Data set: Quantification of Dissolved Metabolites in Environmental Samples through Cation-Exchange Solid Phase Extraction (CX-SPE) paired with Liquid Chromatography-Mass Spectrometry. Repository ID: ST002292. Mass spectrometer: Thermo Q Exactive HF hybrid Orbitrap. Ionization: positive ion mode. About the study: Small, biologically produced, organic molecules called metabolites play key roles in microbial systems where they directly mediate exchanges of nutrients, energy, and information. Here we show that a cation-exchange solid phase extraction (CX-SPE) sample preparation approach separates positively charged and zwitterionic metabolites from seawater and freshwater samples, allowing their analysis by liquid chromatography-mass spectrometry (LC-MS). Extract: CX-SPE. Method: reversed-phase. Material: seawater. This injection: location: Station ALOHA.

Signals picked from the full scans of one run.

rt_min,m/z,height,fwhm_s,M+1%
0.80,126.066,9.8e4,2,-
0.80,129.041,8.1e4,2,-
0.80,222.510,2.6e5,10,-
0.80,229.118,1.5e5,6,-
0.80,391.011,1.1e5,3,-
0.80,336.032,1.0e5,2,-
0.80,302.546,1.0e5,3,-
0.80,391.002,8.2e4,4,-
0.81,130.050,2.9e5,3,-
0.81,100.040,2.4e5,7,-
0.81,129.052,2.1e5,6,-
0.81,276.971,1.1e5,3,-
0.81,442.951,1.0e5,4,-
0.81,141.510,9.8e4,7,-
0.81,488.970,9.4e4,4,-
0.81,95.061,9.0e4,6,-
0.81,156.966,8.7e4,6,-
0.81,101.079,8.2e4,5,-
0.81,199.127,2.7e5,7,-
0.81,130.966,2.3e5,12,-
0.81,188.563,2.1e5,8,-
0.81,437.008,1.7e5,2,-
0.81,171.084,1.1e5,3,-
0.81,100.510,1.0e5,6,-
0.81,323.059,9.9e4,4,-
0.81,310.978,9.1e4,2,-
0.81,209.201,8.2e4,2,-
0.81,103.087,8.1e4,5,-
0.82,166.086,2.3e5,3,-
0.82,493.122,1.5e5,3,-
0.82,473.005,1.3e5,4,-
0.82,226.025,1.1e5,4,-
0.82,415.030,9.9e4,4,-
0.82,136.062,9.7e4,4,-
0.82,229.043,8.8e4,2,-
0.82,195.968,8.8e4,6,-
0.82,228.232,8.8e4,6,-
0.82,406.975,8.6e4,4,-
0.82,273.127,8.2e4,4,-
0.82,529.996,8.1e4,4,-
0.82,224.504,2.1e5,3,-
0.82,110.522,1.6e5,2,-
0.82,245.018,1.4e5,3,-
0.82,372.029,1.3e5,3,-
0.82,158.118,1.3e5,7,-
0.82,160.006,1.0e5,2,-
0.82,257.545,1.0e5,4,-
0.83,169.977,1.9e5,10,-
0.83,214.016,1.2e5,3,-
0.83,409.013,1.1e5,4,-
0.83,137.988,1.1e5,6,-
0.83,111.985,8.9e4,6,-
0.83,235.169,8.5e4,7,-
0.83,118.069,8.0e4,2,-
0.83,234.947,9.3e4,10,-
0.83,122.097,8.6e4,6,-
0.84,195.000,1.2e5,5,-
0.84,155.994,9.9e4,4,-
0.84,205.010,9.4e4,4,-
0.84,260.001,1.6e5,8,-
0.84,223.988,1.6e5,12,-
0.84,142.978,8.0e4,4,-
0.85,139.982,1.7e5,7,-
0.85,202.017,1.5e5,2,-
0.85,99.014,8.9e4,3,-
0.85,128.951,4.3e5,10,-
0.85,196.048,2.0e5,7,-
0.85,184.170,1.2e5,6,-
0.85,99.081,9.3e4,6,-
0.85,255.944,8.2e4,5,-
0.86,199.988,4.0e5,10,-
0.86,176.972,2.9e5,8,-
0.86,200.972,1.3e5,11,-
0.86,110.522,1.3e5,2,-
0.86,149.953,1.1e5,10,-
0.86,218.975,4.4e5,10,-
0.86,148.977,2.6e5,11,-
0.86,160.023,2.5e5,50,-
0.86,236.985,1.5e5,8,-
0.86,191.023,1.2e5,6,-
0.86,194.166,1.0e5,2,-
0.87,216.096,4.2e5,21,-
0.87,162.007,1.5e5,8,-
0.87,238.156,1.4e5,2,-
0.87,217.149,1.2e5,3,-
0.87,124.097,1.0e5,5,-
0.87,151.950,7.8e4,7,-
0.87,164.062,5.1e5,3,-
0.87,150.014,4.5e5,10,-
0.87,195.959,2.5e5,5,-
0.87,98.072,2.1e5,2,-
0.87,126.990,1.3e5,9,-
0.87,213.969,9.5e4,6,-
0.87,114.965,8.8e4,5,-
0.87,114.967,8.3e4,4,-
0.88,217.089,4.9e5,165,-
0.88,283.150,3.6e5,2,26
0.88,237.151,3.2e5,2,-
0.88,193.161,2.6e5,2,-
0.88,303.122,2.6e5,2,-
0.88,119.066,2.3e5,3,-
0.88,304.129,1.7e5,2,-
0.88,145.000,1.1e5,2,-
0.88,110.009,1.0e5,5,-
0.88,316.053,9.4e4,6,-
0.88,186.956,3.2e5,7,-
0.88,140.639,1.8e5,3,-
0.88,179.030,1.8e5,3,-
0.88,141.510,1.6e5,2,-
0.88,114.972,1.5e5,11,-
0.88,184.540,1.3e5,9,-
0.88,290.001,1.0e5,2,-
0.88,172.977,1.0e5,5,-
0.88,220.051,9.2e4,2,-
0.88,96.077,9.2e4,2,-
0.88,213.277,8.4e4,6,-
0.88,214.906,8.3e4,5,-
0.88,109.065,7.8e4,1,-
0.89,255.043,3.4e5,2,-
0.89,295.006,2.9e5,2,-
0.89,271.990,2.1e5,1,-
0.89,90.948,2.0e5,5,-
0.89,310.978,1.3e5,2,-
0.89,313.017,1.1e5,2,-
0.89,256.137,4.0e5,2,-
0.89,286.159,3.2e5,1,-
0.89,120.981,2.6e5,3,-
0.89,165.046,2.2e5,3,-
0.89,222.510,2.0e5,5,-
0.89,312.157,1.9e5,2,-
0.89,100.025,9.6e4,4,-
0.89,167.963,7.9e4,4,-
0.90,219.047,4.7e5,156,-
0.90,126.092,4.5e5,2,-
0.90,143.118,4.4e5,2,-
0.90,311.151,4.4e5,1,-
0.90,157.097,3.7e5,2,-
0.90,134.118,3.6e5,2,-
0.90,142.097,1.5e5,1,-
0.90,174.076,1.3e5,3,-
0.90,170.079,1.3e5,1,-
0.90,194.118,5.1e5,2,-
0.90,224.149,4.9e5,1,-
0.90,187.108,4.3e5,2,-
0.90,127.087,4.1e5,2,-
0.90,125.079,4.1e5,2,-
0.90,180.066,3.3e5,2,-
0.90,170.118,3.2e5,3,-
0.90,127.050,2.8e5,2,-
0.90,108.045,2.6e5,2,-
0.90,129.066,2.6e5,2,-
0.90,246.109,2.4e5,2,-
0.90,285.108,2.0e5,2,-
0.90,233.059,2.0e5,1,-
0.90,294.155,1.9e5,2,-
0.90,287.124,1.8e5,2,-
0.90,112.051,1.8e5,2,-
0.90,104.107,1.7e5,2,-
0.90,226.118,1.7e5,2,-
0.90,125.082,1.4e5,1,-
0.90,244.093,1.4e5,2,-
0.90,205.089,1.3e5,2,-
0.90,316.150,1.1e5,3,-
0.90,204.087,1.1e5,2,-
0.90,253.082,1.0e5,3,-
0.91,172.097,4.9e5,2,-
0.91,299.001,4.9e5,2,-
0.91,182.081,4.8e5,2,-
0.91,170.081,4.4e5,2,-
0.91,227.103,3.7e5,2,-
0.91,210.076,3.5e5,2,-
0.91,199.108,3.0e5,2,-
0.91,298.186,2.8e5,2,-
0.91,194.081,2.8e5,4,-
0.91,212.092,2.7e5,2,-
0.91,102.128,2.6e5,1,-
0.91,257.113,2.6e5,2,-
0.91,211.108,2.6e5,2,-
0.91,185.092,2.6e5,3,-
0.91,196.060,2.5e5,2,-
0.91,138.091,2.4e5,2,-
0.91,175.108,2.4e5,2,-
0.91,159.113,2.2e5,2,-
0.91,264.144,2.2e5,2,-
0.91,198.113,2.2e5,4,-
0.91,259.129,2.2e5,2,-
0.91,288.155,2.1e5,3,-
0.91,167.081,2.1e5,2,-
0.91,261.145,1.9e5,2,-
0.91,137.071,1.9e5,2,-
0.91,242.139,1.8e5,3,-
0.91,158.092,1.7e5,1,-
0.91,258.109,1.7e5,2,-
0.91,245.113,1.6e5,2,-
0.91,297.108,1.6e5,3,-
0.91,222.134,1.6e5,2,-
0.91,247.129,1.6e5,3,-
0.91,243.098,1.5e5,2,-
0.91,164.071,1.5e5,2,-
0.91,201.123,1.5e5,3,-
